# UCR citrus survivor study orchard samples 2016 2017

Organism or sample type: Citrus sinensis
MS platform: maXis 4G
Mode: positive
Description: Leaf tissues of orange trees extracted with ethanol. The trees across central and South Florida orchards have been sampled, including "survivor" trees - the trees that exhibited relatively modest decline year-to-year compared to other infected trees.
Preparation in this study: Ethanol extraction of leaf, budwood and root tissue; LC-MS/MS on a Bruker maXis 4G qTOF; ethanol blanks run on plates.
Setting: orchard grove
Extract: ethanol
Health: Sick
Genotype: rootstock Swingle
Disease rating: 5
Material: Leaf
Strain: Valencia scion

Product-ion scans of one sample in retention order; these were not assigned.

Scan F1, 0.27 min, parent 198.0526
strong (>30%): 198.0535
medium (5-30%): 85.0280 121.0316 128.0211 150.0427 151.0358 163.0592 168.0210 171.0014 177.0082 186.0455 188.0478 189.0560 191.0388
weak (<5%): 84.9494 116.0705 130.0168 146.9959 161.0276 174.0175 180.0480 189.0032

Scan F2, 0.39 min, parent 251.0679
strong (>30%): 251.0701
medium (5-30%): 85.0333 97.0263 113.0212 147.0382 158.9826 170.0441 178.0032 184.9660 186.0268 192.9861 196.0056 198.9616 204.0351 204.9791 207.0247 213.0359 216.9821 218.9748 225.9884 234.9499 239.0158

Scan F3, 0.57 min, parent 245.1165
strong (>30%): 189.0561 229.0843 245.1152
medium (5-30%): 111.0398 129.1012 131.0270 131.0500 138.0259 145.0666 159.0435 168.0677 176.0436 182.9309 190.0553 195.9178 199.9216 201.1274 209.0654 219.0815 227.0783 230.0906 231.1333

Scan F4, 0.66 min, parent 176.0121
strong (>30%): 100.9950 115.0524 125.0007 129.0157 129.0568 132.0419 136.0962 151.9948 156.9580 157.9990 158.9595 176.0138
medium (5-30%): 147.0437 160.0751

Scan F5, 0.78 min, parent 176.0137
strong (>30%): 84.9612 100.0748 106.9900 119.0042 119.0861 125.0059 127.0004 131.9662 136.9829 140.0044 149.0124 158.0040 165.9978 167.0242 168.0236 176.0157
medium (5-30%): 129.0179 134.9932 150.0132 158.9584 166.9675

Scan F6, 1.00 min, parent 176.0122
strong (>30%): 125.0041 176.0128
medium (5-30%): 84.9605 133.9742 156.9691 161.0363 164.9966 169.9490 171.0507

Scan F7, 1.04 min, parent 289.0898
strong (>30%): 229.0872 251.0630 289.0910
medium (5-30%): 120.0599 168.9238 170.0385 182.0923 184.0639 189.0585 192.9881 203.0680 229.9965 243.0292 243.0972 244.9780 257.0691 265.9095 272.9152 274.0793 275.0629 284.9297 287.1096

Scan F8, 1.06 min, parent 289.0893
strong (>30%): 229.0856 251.0712 289.0881
medium (5-30%): 125.0549 156.0625 170.0453 172.0504 173.0970 191.0406 192.0027 199.0777 209.9478 215.0567 222.8889 230.0976 243.0442 243.0740 264.8435 266.0606 267.0131 276.9912 287.0238

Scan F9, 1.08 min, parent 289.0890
strong (>30%): 243.0474 251.0686 289.0884
medium (5-30%): 127.0385 166.0740 167.0721 187.0716 189.0541 229.0878 235.0414 240.0697 243.0189 243.1010 244.0605 244.9417 255.0585 265.0146 269.0796 275.0783 276.0715 278.0507 287.1161

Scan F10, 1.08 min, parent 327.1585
strong (>30%): 327.1602
medium (5-30%): 85.0268 101.0256 105.0197 127.0390 145.0499 175.0729 185.0583 191.0334 212.0829 213.0479 219.0117 227.0684 239.0676 250.0597 259.0924 260.1180 271.0987 272.0941 285.1152 297.1109 299.1680

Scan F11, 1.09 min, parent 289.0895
strong (>30%): 289.0884
medium (5-30%): 172.0159 187.0123 187.0396 188.9164 189.0537 190.0070 214.9590 229.0826 230.0875 241.0317 243.0042 243.0442 244.0462 245.1226 246.0622 251.0652 263.0239 265.1313 275.0716 280.0458 285.0093

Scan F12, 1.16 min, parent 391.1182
strong (>30%): 347.1326 391.1199
medium (5-30%): 98.9753 105.0326 127.0420 143.0705 169.0550 211.0334 215.0244 230.9610 239.0198 254.9499 271.0472 306.1272 316.0633 323.0676 325.0286 343.0547 362.0199 365.7231 389.0343 389.1724

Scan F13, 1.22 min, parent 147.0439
strong (>30%): 119.0497 147.0456
medium (5-30%): 76.0926 77.0380 104.9684 106.9938 112.0918 113.9546 124.0178 126.9705 130.0071 134.9450 136.0242 144.0464

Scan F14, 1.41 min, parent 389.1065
strong (>30%): 145.0279 177.0540
medium (5-30%): 117.0323 149.0590 178.0576 343.1360 387.1239
weak (<5%): 124.0752 142.0900 146.0305 179.0597 183.0605 189.0358 207.0660 231.0608 249.0690 335.0753

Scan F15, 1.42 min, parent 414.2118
strong (>30%): 136.0610 412.1449 414.2113
medium (5-30%): 97.0290 121.0659 152.1048 174.0753 175.0573 177.0556 227.0854 396.1964 397.2129 412.0966
weak (<5%): 105.0302 115.0423 127.0381 145.0533 178.0565 229.0822 317.0637 371.0283 379.0474

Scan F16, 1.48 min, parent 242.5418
strong (>30%): 127.0379 131.0480 145.0523 149.0082 177.0535 189.0527 197.0122 230.0440 239.0527
medium (5-30%): 98.9727 107.0492 142.9717 143.0447 163.0085 167.0207 172.0412 185.9191 186.9840 195.1369 219.0088 229.0796 235.1258

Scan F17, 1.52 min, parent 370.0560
strong (>30%): 177.0542
medium (5-30%): 118.0358 145.0272 147.0490 149.0589 178.0569 197.0065 239.0153 267.0085 327.1629
weak (<5%): 105.0342 117.0317 159.0335 173.0428 177.0104 215.0196 248.9875 249.0625 285.0114 333.1155 334.1282 368.2089

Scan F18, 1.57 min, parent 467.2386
strong (>30%): 467.2400
medium (5-30%): 127.0398 139.1048 145.0482 160.0751 161.0814 202.0857 229.0760 245.1058 265.8285 443.0571 465.1056 465.2355
weak (<5%): 133.0985 163.0346 167.1082 177.0011 178.0875 200.1081 273.0744 276.9758 308.0994

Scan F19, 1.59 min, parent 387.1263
strong (>30%): 177.0534
medium (5-30%): 105.0337 145.0287 146.0318 387.1266
weak (<5%): 85.0273 165.0542 168.0715 178.0614 179.0679 207.1381 267.0486 339.0292 343.1380 345.0923 384.6655 385.0566 385.1438

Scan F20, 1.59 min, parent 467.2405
strong (>30%): 467.2374
medium (5-30%): 85.0294 105.0707 118.0831 141.0913 145.0536 148.0727 151.1125 160.0737 162.0960 164.8162 166.0879 202.0833 212.1879 336.0725 385.0558 404.1632 420.1380 425.0474 443.0634 465.1245 465.1801

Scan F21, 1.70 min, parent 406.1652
strong (>30%): 162.0212 177.0540 406.1653
medium (5-30%): 116.0152 130.0503 144.0113 145.0274 149.0604 159.0856 174.0943 178.0569 199.0365 233.0243 259.1106 262.1115 277.1238 279.1391 333.1438
weak (<5%): 83.0854 157.0632 179.0477 331.1325

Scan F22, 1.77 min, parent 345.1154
strong (>30%): 345.1115
medium (5-30%): 81.0681 91.0422 125.0577 126.0945 143.0170 143.0624 148.0864 153.0538 163.1107 164.1173 187.0761 200.9898 221.0526 229.0941 243.1808 275.0418 291.0612 301.1452 313.0710 317.0655 343.1743

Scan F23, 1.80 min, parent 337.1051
strong (>30%): 337.1052
medium (5-30%): 86.0965 105.0193 144.9595 145.0277 177.0571 192.2215 214.0846 230.9913 237.0298 248.9281 263.0517 273.0734 281.0637 287.1095 294.9151 311.0421 315.0876 315.1189 318.0314 330.9293 331.1012

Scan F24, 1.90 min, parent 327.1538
strong (>30%): 285.1116 327.1582
medium (5-30%): 111.0440 123.0628 149.0634 167.0698 183.0726 185.0592 205.1235 207.0958 217.0477 223.1301 229.0868 239.0698 253.0836 255.0664 259.0983 267.0109 271.0959 287.0416 297.1118 314.0903

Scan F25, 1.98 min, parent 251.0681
strong (>30%): 206.0817
medium (5-30%): 120.0788 188.0674 207.0854 234.9318 251.0662
weak (<5%): 81.0667 121.0800 132.0191 146.0618 159.9824 178.0963 184.1257 193.0705 194.0721 212.0909 217.1628 229.0824 234.0444 234.0752 235.1654 237.0248

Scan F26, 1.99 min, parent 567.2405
strong (>30%): 337.1035 481.2037 567.2422
medium (5-30%): 207.0681 259.1170 260.1187 284.1169 302.1228 337.0652 338.1181 421.1738 439.1790 463.1872 482.2040 565.1489
weak (<5%): 185.0415 202.0854 227.1643 271.0656 379.1618 440.1938 483.2061

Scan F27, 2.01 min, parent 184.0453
strong (>30%): 159.9691
medium (5-30%): 113.9601 114.9537 119.9563 133.9578 142.0717 142.9826 145.0662 155.0824 161.0325 162.0501 164.0601 168.0412 170.0173 170.0343 170.0650 174.9801 177.9772 179.0446

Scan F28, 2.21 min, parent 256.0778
strong (>30%): 159.0004 189.0562 189.1261 201.0517 205.0460 207.1420 227.0708 229.0501 234.9511 243.0662 244.0679
medium (5-30%): 105.0701 137.0291 143.0897 150.0433 177.0072 191.1551 215.0537 219.1751 236.9219 237.0797 256.0793

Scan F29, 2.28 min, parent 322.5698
strong (>30%): 313.0677 320.0643
medium (5-30%): 110.9777 126.0928 128.0443 165.0085 173.0087 189.0145 212.1001 224.0324 245.0360 251.2503 254.0527 281.0758 289.0293 293.0400 297.0760 299.0961 303.1099 311.0612 319.7257 320.0168

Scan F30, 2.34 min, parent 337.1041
strong (>30%): 337.1027
medium (5-30%): 159.0154 179.0391 188.0731 202.0132 207.9918 221.0598 237.0546 256.0861 273.1210 286.9062 291.1074 294.9169 299.1035 301.1153 316.1012 321.0011 322.1381 327.0523 327.1413 335.0949 335.2129

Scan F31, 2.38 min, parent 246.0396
strong (>30%): 85.0280 189.0544 213.0047 229.0819 243.0163 246.0370
medium (5-30%): 87.0052 99.0813 131.0498 151.0406 158.0691 169.0479 177.0133 183.0328 184.0651 185.0249 203.0368 219.0786 225.0123 226.0092 228.0184 237.0355

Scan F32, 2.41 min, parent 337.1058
strong (>30%): 287.0547 337.1018
medium (5-30%): 119.0482 151.0734 177.0541 181.0570 206.1171 237.0306 249.1000 283.0669 285.0977 288.0588 304.0913 305.0526 312.1125 316.1066 317.1268 325.1063
weak (<5%): 149.1300 203.0234 250.2838 296.0663

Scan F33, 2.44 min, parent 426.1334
strong (>30%): 426.1336
medium (5-30%): 152.0168 221.0390 324.0658 380.1034 424.0935
weak (<5%): 121.0265 159.0211 163.0465 175.0328 178.0345 179.0315 203.0254 204.0339 213.0348 262.1538 305.0970 323.1083 325.0653 381.1142 408.1224 423.0852

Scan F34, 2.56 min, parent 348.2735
strong (>30%): 328.0813 348.2708
medium (5-30%): 121.0679 122.1041 129.0720 149.9890 163.1462 175.1445 177.0046 214.2587 229.0864 257.1260 258.1172 269.0743 273.0702 277.2290 302.1094 311.1039 316.1237 326.1119 328.1230 346.0689

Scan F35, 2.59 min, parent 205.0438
strong (>30%): 205.0440
medium (5-30%): 83.0902 91.0519 102.9646 105.0695 114.9716 125.0010 128.0640 134.9960 158.9934 169.1010 171.0443 177.0051 179.0529 180.0358 183.0501 192.0357 192.0633 192.9670 195.0186 195.0543 197.0513

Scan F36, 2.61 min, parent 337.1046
strong (>30%): 337.1056
medium (5-30%): 83.0325 119.0872 153.0546 171.0160 175.0451 177.0083 194.0875 201.1215 202.0087 217.0110 235.0712 253.0020 262.0642 263.1759 266.0460 280.9558 283.0106 283.1722 316.1023 321.0195 326.0564

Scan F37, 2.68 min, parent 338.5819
strong (>30%): 271.0602
medium (5-30%): 109.1024 110.0124 131.0495 145.0189 179.0407 187.0880 192.1474 195.0614 203.0296 215.1045 225.1099 234.9877 267.1106 272.0547 279.0723 296.2597 305.0813 310.0145 317.0401 323.1500 331.1322

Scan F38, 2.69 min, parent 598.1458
strong (>30%): 271.0612 337.1015 363.0408
medium (5-30%): 147.0440 153.0185 207.0633 219.0170 222.9977 271.0223 272.0655 303.0853 327.0225 345.0264 346.0245 362.9775 364.0464 433.1116 434.1570 549.1027 579.1652 580.1819 598.1438

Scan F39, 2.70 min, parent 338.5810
strong (>30%): 85.0231 127.1107 151.0352 158.9988 162.0372 177.0515 178.1173 189.0100 197.0274 213.1734 219.0124 221.0904 246.0905 253.0516 271.0608 272.0761 287.0376 300.1233 306.0258 318.0678 318.9023 337.0660

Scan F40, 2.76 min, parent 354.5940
strong (>30%): 153.0185 303.0886 325.0782 334.0808 343.0880
medium (5-30%): 79.0574 85.0287 127.0426 129.0505 140.9839 141.0881 143.0013 152.9929 177.0559 183.0478 198.0352 237.0301 267.0659 291.0059 301.0694 335.0807 344.0927

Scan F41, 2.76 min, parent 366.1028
strong (>30%): 153.0173 303.0879 325.0771 334.0810 343.0870
medium (5-30%): 143.0030 161.0122 177.0540 178.0578 179.0316 201.0081 219.0181 237.0282 259.0468 261.0515 301.0690 304.0901 326.0780 344.0222 344.0875 359.0449
weak (<5%): 203.0235

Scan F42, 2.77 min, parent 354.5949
strong (>30%): 153.0148 177.0580 303.0844 325.0766 334.0830 343.0877
medium (5-30%): 94.1275 129.0614 143.0027 147.0435 170.9955 179.0278 211.9970 219.0162 237.0255 251.0155 254.0105 333.0755 335.0780 341.0829 344.0266 346.0969

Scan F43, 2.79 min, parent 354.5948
strong (>30%): 153.0193 303.0880 325.0779 334.0778 343.0860
medium (5-30%): 124.9917 134.0391 140.0196 177.0039 177.0540 182.9987 193.0373 200.9831 207.0410 217.0399 245.0670 254.0574 304.0838 309.0480 335.0997 335.1701 344.0884

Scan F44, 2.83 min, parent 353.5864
strong (>30%): 301.0699 333.0688
medium (5-30%): 98.9757 143.0007 165.0959 174.9727 177.0547 184.9623 229.0490 229.0871 237.0331 258.0471 261.0513 285.9926 286.0443 302.0807 303.0802 304.0919 324.0657 324.1085 342.8645 351.0422

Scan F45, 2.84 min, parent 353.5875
strong (>30%): 301.0695
medium (5-30%): 129.0410 137.0600 143.0030 158.9973 161.0102 164.0745 177.0049 178.0339 183.0830 185.0111 199.1169 201.0518 201.1348 230.0505 251.0468 258.0569 278.1090 286.0408 287.0498 331.0616 333.0701

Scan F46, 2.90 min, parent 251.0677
strong (>30%): 136.1155 137.0552 141.0218 143.0209 161.0295 162.0084 164.0468 176.0282 182.1227 188.0736 216.9395 221.0666 222.0820 226.9445 230.0789 234.9525 234.9939 240.0588 243.0920 245.0076
medium (5-30%): 159.0028

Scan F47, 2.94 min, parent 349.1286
strong (>30%): 349.1262
medium (5-30%): 122.0612 127.0006 207.0621 245.0829 245.1188 317.0600 325.1201 347.0613 347.0921
weak (<5%): 150.0613 154.0248 182.0376 182.0784 205.0661 225.0663 237.0269 246.1189 252.1213 259.0943 264.0318 332.0532

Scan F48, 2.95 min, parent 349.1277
strong (>30%): 349.1288
medium (5-30%): 182.0777 201.0118 237.0253 245.1114 266.1115 332.0522 347.0683
weak (<5%): 114.9984 127.0014 136.0803 163.0790 164.0230 164.0696 177.0564 186.0312 264.0597 289.0289 301.0733 313.2650 331.0407 338.1202

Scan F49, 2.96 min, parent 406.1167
strong (>30%): 279.0887 297.0995 383.0994
medium (5-30%): 157.1214 178.9644 197.0470 213.0439 253.1085 280.0921 298.1019 315.1099 320.1367 348.0546 384.1021 401.1154 406.1108
weak (<5%): 155.0740 163.0771 236.7812 261.0865 272.1197 355.0834

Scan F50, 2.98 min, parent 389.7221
strong (>30%): 389.7206
medium (5-30%): 112.0855 159.0979 168.0823 207.0668 254.1656 261.0004 287.0163 297.0347 310.0879 327.1999 329.0160 340.2016 340.7020 349.0899 367.0895 375.7225 376.0888 376.2302 387.2166
weak (<5%): 255.0707 273.1222

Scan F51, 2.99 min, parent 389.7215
strong (>30%): 389.7256
medium (5-30%): 86.0976 119.0495 132.0855 154.0977 170.0645 199.0334 207.0656 229.0858 287.0512 297.6725 298.1669 321.8313 340.2083 349.1498 351.1030 354.7180 367.0953 371.6933 375.7224 376.1371 387.0500

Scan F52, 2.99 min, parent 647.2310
strong (>30%): 409.1111 645.1433 647.2331
medium (5-30%): 151.0634 175.0397 207.0655 219.0210 261.1127 317.0715 329.1545 369.1298 381.2610 388.0916 391.0799 391.1155 410.1201 411.1200 587.0919 644.2740 645.0754 645.2525 645.3128

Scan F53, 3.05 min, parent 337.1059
strong (>30%): 337.1036
medium (5-30%): 145.0282 177.0554 218.1096 246.1049 247.1216 294.9245 335.1284
weak (<5%): 147.0144 163.8164 186.0051 201.0905 209.0139 223.0939 227.1218 234.0225 237.0330 240.0186 312.9255 317.1102 319.1296 322.0968

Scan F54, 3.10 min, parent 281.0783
strong (>30%): 281.0746
medium (5-30%): 96.0901 119.0878 121.1031 157.0634 161.1352 172.9599 176.9668 180.1078 183.0417 183.1275 189.0161 192.9621 206.0431 212.1900 219.0136 233.9415 240.2669 258.0021 271.1382 273.0731 273.1526

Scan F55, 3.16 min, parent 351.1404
strong (>30%): 247.1286 332.0878 349.1425 351.1415
medium (5-30%): 81.0680 98.9743 126.9987 139.0719 153.0169 161.1168 178.0603 194.0724 206.9981 207.0659 218.9917 229.1297 232.0651 248.1083 259.8010 329.1282 329.9807 349.0678

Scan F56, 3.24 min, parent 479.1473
strong (>30%): 251.0674 269.0777 318.0960
medium (5-30%): 127.0297 175.1486 177.1662 195.1422 242.0440 252.0746 257.0733 259.0929 270.0959 271.0810 285.0613 303.0770 304.0661 318.1509 319.1027 320.0992 461.1201
weak (<5%): 137.1283 211.1664

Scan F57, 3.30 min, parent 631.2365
strong (>30%): 409.1100 629.2284 631.2377
medium (5-30%): 85.0309 127.0368 147.0627 151.0701 175.0413 177.0550 178.0535 207.0631 403.1781 410.1135 413.1876 444.1151 521.1978 545.3898 583.1006 628.1960 628.2982 629.1550 629.3066

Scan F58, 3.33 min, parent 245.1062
strong (>30%): 189.0520 245.1069
medium (5-30%): 80.0559 93.0683 130.9971 131.0485 149.0170 156.0354 157.0757 159.0425 166.0294 185.0152 187.0313 188.0718 191.0581 197.0587 202.9330 203.0775 218.0910 229.0867 230.0873 234.0333

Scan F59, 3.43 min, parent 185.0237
strong (>30%): 170.0430
medium (5-30%): 125.9845 142.9554 155.0845 156.0889 159.0786 160.0286 161.0384 162.0002 163.9224 172.9604 179.0459 180.0210 181.1324 182.0185

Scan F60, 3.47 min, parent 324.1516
strong (>30%): 281.0837 285.1116 297.1190 299.0904 307.1469 315.1421
medium (5-30%): 177.0108 202.9879 213.0567 215.0306 222.0978 227.1320 239.0686 250.0659 255.1487 259.1202 263.0088 291.2594 300.0873 300.1310 303.1429 311.0950
